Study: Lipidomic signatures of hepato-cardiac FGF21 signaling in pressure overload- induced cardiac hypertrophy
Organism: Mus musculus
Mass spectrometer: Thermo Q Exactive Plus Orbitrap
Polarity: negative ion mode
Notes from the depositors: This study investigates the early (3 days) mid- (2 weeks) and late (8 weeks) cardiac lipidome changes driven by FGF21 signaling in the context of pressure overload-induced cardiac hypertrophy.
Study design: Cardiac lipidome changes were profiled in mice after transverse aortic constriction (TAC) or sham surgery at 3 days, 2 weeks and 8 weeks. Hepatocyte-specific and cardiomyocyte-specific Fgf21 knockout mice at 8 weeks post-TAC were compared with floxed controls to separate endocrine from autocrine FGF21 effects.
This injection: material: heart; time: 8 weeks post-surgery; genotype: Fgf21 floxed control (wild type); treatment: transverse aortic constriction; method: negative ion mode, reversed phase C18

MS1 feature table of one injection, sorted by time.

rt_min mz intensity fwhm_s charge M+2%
0.98 581.3212 8.5e4 7 - -
1.00 556.3259 1.1e5 3 - -
1.00 337.2061 8.9e4 5 - -
1.00 362.2377 7.8e4 3 - -
1.00 632.3186 6.1e4 7 - -
1.01 307.1952 1.1e5 4 - -
1.01 303.2331 7.1e4 3 - -
1.02 161.8928 3.7e5 14 - -
1.02 422.3284 1.4e5 4 - -
1.03 526.2944 2.9e5 4 1 -
1.03 514.3200 2.6e5 6 1 -
1.03 712.2620 1.3e5 6 - -
1.03 505.3134 7.9e4 6 - -
1.03 504.2998 7.8e4 4 - -
1.03 297.2437 6.4e4 5 - -
1.05 488.3045 3.6e5 3 1 -
1.05 164.8943 3.6e5 11 - -
1.05 158.8919 3.6e5 17 - -
1.05 279.2331 2.2e5 4 - -
1.05 528.2734 1.0e5 3 - -
1.06 526.3152 3.9e5 4 1 -
1.06 176.8582 7.0e4 5 - -
1.08 536.2997 2.1e5 5 - -
1.10 258.9008 3.6e5 14 - -
1.10 198.9034 2.0e5 19 - -
1.10 228.8533 6.6e4 7 - -
1.11 171.8841 1.4e5 12 - -
1.11 176.8583 6.7e4 5 - -
1.11 349.8170 5.9e4 14 - -
1.12 552.3311 7.2e4 5 - -
1.14 249.1495 1.8e5 4 - -
1.14 612.2089 1.0e5 4 - -
1.14 485.2830 7.4e4 3 - -
1.15 161.8928 4.0e5 16 - -
1.15 929.5654 3.3e5 3 - -
1.15 959.6117 2.2e5 6 1 -
1.15 564.2040 1.9e5 4 1 40
1.15 567.2013 1.5e5 4 - -
1.15 532.2661 7.2e4 4 - -
1.16 178.8577 1.6e5 12 - -
1.16 613.2068 1.4e5 4 - -
1.19 624.3522 1.5e5 6 - -
1.19 460.2838 1.1e5 4 - -
1.19 527.0351 7.1e4 6 - -
1.19 421.0122 5.9e4 16 - -
1.22 557.3211 3.4e5 6 1 -
1.22 158.0810 3.4e5 187 - -
1.22 255.2328 3.0e5 6 - -
1.22 530.3024 2.8e5 7 1 -
1.22 608.3183 1.9e5 4 - -
1.22 1061.6797 1.8e5 5 - -
1.22 839.6189 1.6e5 5 1 -
1.22 762.6011 1.3e5 6 1 -
1.22 643.2545 1.1e5 5 - -
1.22 465.0181 9.0e4 5 - -
1.22 591.0274 8.5e4 8 - -
1.22 355.0204 8.4e4 10 - -
1.22 341.8577 8.4e4 6 - -
1.22 791.1856 8.1e4 6 1 -
1.22 273.0168 7.1e4 18 - -
1.22 162.9975 6.9e4 8 - -
1.22 535.0217 6.4e4 12 - -
1.24 413.0059 6.1e4 31 - -
1.25 264.9908 6.1e4 25 - -
1.28 592.3626 1.6e5 4 - -
1.29 506.3252 1.4e5 9 - -
1.29 281.2488 1.4e5 4 - -
1.30 212.9973 6.0e4 30 - -
1.32 216.8532 2.8e5 25 - -
1.33 390.2691 3.4e5 4 - -
1.33 584.3575 2.1e5 5 1 -
1.36 245.8159 6.2e4 23 - -
1.37 245.8242 3.5e5 24 - -
1.37 198.9034 3.1e5 15 - -
1.37 524.3361 2.4e5 5 1 -
1.37 176.8582 7.1e4 5 - -
1.38 245.8946 3.7e5 25 - -
1.38 334.8556 3.3e5 24 - -
1.38 330.8576 2.6e5 24 - -
1.38 202.8564 1.6e5 24 - -
1.38 207.8777 1.1e5 24 - -
1.38 190.8583 9.3e4 24 - -
1.38 197.8514 7.0e4 22 - -
1.38 228.8533 6.8e4 24 - -
1.38 192.8554 6.1e4 23 - -
1.39 218.8772 1.2e5 7 - -
1.42 184.8887 4.0e5 22 - -
1.42 158.8849 3.2e5 124 - -
1.42 349.8171 8.2e4 24 - -
1.42 180.8549 7.4e4 22 - -
1.42 176.9122 6.0e4 6 - -
1.43 526.3518 4.1e5 6 1 -
1.43 302.8653 7.6e4 24 - -
1.43 494.3257 6.8e4 7 - -
1.46 248.8256 3.4e5 24 - -
1.46 198.8636 3.0e5 25 - -
1.46 178.8577 1.7e5 10 - -
1.46 247.8238 1.0e5 24 - -
1.46 205.8770 9.3e4 24 - -
1.46 210.8479 8.6e4 20 - -
